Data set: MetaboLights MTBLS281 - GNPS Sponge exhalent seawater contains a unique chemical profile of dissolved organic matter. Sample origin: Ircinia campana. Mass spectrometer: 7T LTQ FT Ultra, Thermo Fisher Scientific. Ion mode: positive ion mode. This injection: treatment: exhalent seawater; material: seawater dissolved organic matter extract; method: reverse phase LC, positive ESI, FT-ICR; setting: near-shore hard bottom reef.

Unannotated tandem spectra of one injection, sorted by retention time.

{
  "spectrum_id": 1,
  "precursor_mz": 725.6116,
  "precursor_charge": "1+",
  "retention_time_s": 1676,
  "peak_list": {"431.0488": 999,"449.2343": 364,"623.4651": 209,"635.4356": 142,"657.4679": 325,"681.2139": 327,"695.6890": 186,"697.4003": 160,"707.2946": 315,"708.1469": 353}
}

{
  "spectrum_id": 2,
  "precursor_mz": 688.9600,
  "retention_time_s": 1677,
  "peak_list": {"357.1669": 205,"481.3218": 196,"631.1515": 199,"645.2115": 399,"652.0480": 284,"653.3821": 246,"660.3723": 215,"661.2465": 215,"670.3324": 376,"671.3868": 999}
}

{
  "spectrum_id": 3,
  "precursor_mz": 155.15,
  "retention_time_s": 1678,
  "peak_list": {"72.9305": 999,"109.0035": 16,"110.9630": 17,"111.9235": 30,"112.9741": 32,"126.1095": 12,"127.1050": 34,"136.8515": 48,"137.9487": 26,"146.1043": 19}
}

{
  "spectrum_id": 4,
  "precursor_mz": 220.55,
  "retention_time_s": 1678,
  "peak_list": {"160.0916": 178,"176.0647": 295,"177.0262": 318,"177.9916": 401,"178.9863": 311,"192.0644": 317,"202.1302": 932,"203.0857": 999,"204.1015": 561,"205.0866": 218}
}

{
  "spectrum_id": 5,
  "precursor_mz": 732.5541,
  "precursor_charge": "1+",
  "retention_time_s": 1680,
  "peak_list": {"268.2267": 160,"311.3093": 158,"399.8948": 197,"515.2368": 166,"569.2874": 164,"604.5803": 212,"664.0284": 358,"685.7853": 355,"688.3747": 229,"714.2636": 999}
}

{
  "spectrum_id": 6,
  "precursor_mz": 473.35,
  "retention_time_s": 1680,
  "peak_list": {"413.1794": 955,"414.1268": 77,"429.1575": 161,"430.1851": 113,"431.2179": 999,"445.3287": 106,"454.3589": 111,"455.2019": 434,"456.1822": 210,"473.3535": 252}
}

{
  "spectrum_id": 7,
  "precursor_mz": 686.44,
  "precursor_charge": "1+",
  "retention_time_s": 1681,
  "peak_list": {"354.0929": 574,"386.3655": 318,"559.3195": 379,"625.3992": 302,"640.3622": 301,"642.2636": 314,"644.4700": 278,"667.8301": 310,"668.3386": 999,"686.4331": 730}
}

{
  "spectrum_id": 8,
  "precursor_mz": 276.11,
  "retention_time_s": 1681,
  "peak_list": {"204.1896": 122,"216.0666": 139,"230.0975": 240,"232.0961": 197,"233.1046": 141,"234.2057": 153,"248.1508": 240,"257.1198": 200,"258.1750": 999,"259.1276": 228}
}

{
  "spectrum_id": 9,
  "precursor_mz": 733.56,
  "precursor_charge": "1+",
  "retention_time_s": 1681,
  "peak_list": {"361.1699": 171,"385.1980": 228,"411.7505": 171,"435.2216": 184,"441.1138": 204,"605.3365": 748,"689.3094": 846,"697.3590": 218,"704.3888": 171,"715.2756": 999}
}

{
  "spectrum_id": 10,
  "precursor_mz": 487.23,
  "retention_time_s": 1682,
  "peak_list": {"192.8797": 71,"367.2897": 999,"368.2726": 164,"407.2659": 294,"441.4112": 70,"443.2644": 147,"458.2431": 79,"468.2435": 138,"469.1766": 443,"470.0848": 104}
}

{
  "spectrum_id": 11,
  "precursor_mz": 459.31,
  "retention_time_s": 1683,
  "peak_list": {"400.1288": 100,"402.2034": 117,"403.1279": 97,"413.1394": 162,"413.9522": 98,"415.2906": 210,"416.2993": 160,"424.2198": 104,"441.1594": 999,"442.1536": 462}
}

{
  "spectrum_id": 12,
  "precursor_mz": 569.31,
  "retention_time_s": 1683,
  "peak_list": {"497.3472": 241,"523.3336": 228,"524.1391": 301,"525.0911": 435,"526.2672": 566,"542.5139": 210,"550.1963": 521,"550.7195": 450,"551.2712": 999,"552.2513": 463}
}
